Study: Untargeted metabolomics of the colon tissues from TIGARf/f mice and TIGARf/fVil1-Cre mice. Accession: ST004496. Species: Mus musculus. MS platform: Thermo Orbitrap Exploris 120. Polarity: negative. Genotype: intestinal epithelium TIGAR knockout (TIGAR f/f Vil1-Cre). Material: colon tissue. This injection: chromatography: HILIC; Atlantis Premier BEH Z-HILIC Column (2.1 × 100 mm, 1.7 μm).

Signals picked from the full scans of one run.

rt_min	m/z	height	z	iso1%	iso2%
3.98	79.9573	5.3e6	-	-	-
3.98	135.0299	4.4e6	1	7	-
3.99	71.0139	4.0e6	-	-	-
3.99	115.0037	3.8e6	1	5	-
3.99	145.0143	2.7e7	-	-	-
3.99	89.0244	6.0e6	-	-	-
3.99	245.0125	4.0e6	1	9	6
4.00	124.0074	3.4e8	1	2	-
4.00	88.0404	1.8e7	-	-	-
4.00	71.0139	3.9e6	-	-	-
4.01	167.0211	2.8e7	1	6	1
4.01	79.9573	1.2e7	-	-	-
4.01	88.0404	4.0e7	-	-	-
4.01	89.0244	6.1e6	-	-	-
4.04	124.0074	5.9e8	-	-	-
4.04	125.0071	4.1e6	-	-	-
4.05	145.0143	2.4e7	-	-	-
4.05	125.0067	4.8e6	-	-	-
4.05	88.0404	8.5e7	-	-	-
4.05	249.0220	2.4e7	1	5	9
4.05	79.9573	1.8e7	-	-	-
4.05	499.0512	1.3e7	1	11	18
4.05	374.0362	7.0e6	1	9	15
4.05	202.0788	4.8e6	1	15	-
4.06	124.0074	5.9e8	1	2	5
4.06	88.0404	9.3e7	1	4	-
4.06	71.0139	4.7e6	-	-	-
4.07	145.0143	2.6e7	1	6	-
4.07	88.0404	8.8e7	1	4	1
4.07	89.0244	6.3e6	-	-	-
4.07	115.0037	4.4e6	1	6	-
4.08	165.0404	4.7e7	-	-	-
4.08	112.0517	4.9e6	-	-	-
4.08	71.0139	4.6e6	-	-	-
4.09	88.0404	7.2e7	1	0	1
4.09	74.0247	1.2e7	-	-	-
4.09	179.0561	8.5e6	-	-	-
4.10	88.0404	5.2e7	1	0	-
4.10	112.0517	6.4e6	-	-	-
4.10	124.0074	1.2e8	-	-	-
4.10	271.0040	4.8e6	1	5	12
4.10	88.0404	4.5e7	1	5	-
4.10	118.0510	3.7e7	1	4	1
4.10	135.0299	1.4e7	1	5	1
4.10	89.0244	9.5e6	-	-	-
4.11	74.0248	2.2e7	1	3	1
4.12	118.0510	4.4e7	1	5	1
4.12	89.0244	9.2e6	-	-	-
4.13	259.0912	6.4e7	1	9	1
4.13	141.0170	1.1e7	-	-	-
4.13	265.0476	8.4e6	1	6	4
4.13	203.0286	8.2e6	1	5	-
4.13	276.0701	6.3e6	1	7	-
4.13	275.0651	4.0e6	-	-	-
4.13	88.0404	2.3e7	-	-	-
4.13	229.0806	3.9e6	-	-	-
4.14	200.0540	1.5e7	1	6	-
4.14	142.0202	4.8e6	-	-	-
4.15	446.0629	5.4e6	1	11	-
4.15	364.0596	4.5e6	1	10	-
4.15	528.0661	4.1e6	1	17	-
4.15	610.0692	3.8e6	1	16	-
4.15	223.0199	8.3e7	-	-	-
4.15	135.0299	6.2e6	-	-	-
4.15	649.0093	4.8e6	-	-	-
4.15	567.0063	4.2e6	1	22	-
4.16	389.0299	4.3e6	-	-	-
4.16	88.0404	9.7e6	-	-	-
4.16	202.0788	7.3e6	-	-	-
4.17	141.0169	3.3e8	-	-	-
4.17	305.0231	2.1e8	-	-	-
4.17	223.0200	1.0e8	-	-	-
4.17	1043.0499	5.1e6	1	35	-
4.17	79.4492	5.1e6	-	-	-
4.17	387.0256	1.9e8	1	11	-
4.17	551.0322	1.5e8	1	17	4
4.17	469.0289	1.4e8	1	13	3
4.17	633.0352	1.2e8	1	18	5
4.17	715.0383	1.0e8	1	22	5
4.17	797.0414	4.1e7	-	-	-
4.17	879.0443	2.3e7	1	26	-
4.17	961.0471	1.3e7	1	30	9
4.17	70.3376	6.1e6	-	-	-
4.18	118.0510	4.5e6	-	-	-
4.18	203.0866	4.4e6	-	-	-
4.19	306.0264	1.9e7	1	20	2
4.19	798.0449	9.5e6	-	-	-
4.19	141.0170	3.3e8	-	-	-
4.19	223.0200	1.1e8	-	-	-
4.20	108.0125	1.3e7	-	-	-
4.21	142.0203	1.5e7	1	18	-
4.21	224.0233	6.9e6	-	-	-
4.21	79.4492	4.7e6	-	-	-
4.22	190.0155	1.8e7	-	-	-
4.23	272.0186	5.4e6	1	8	-
4.23	108.0125	2.4e7	1	3	5
4.24	436.0244	1.2e7	1	14	5
4.24	354.0211	1.2e7	-	-	-
4.24	846.0399	3.8e6	1	29	8
4.24	600.0309	1.2e7	1	17	-
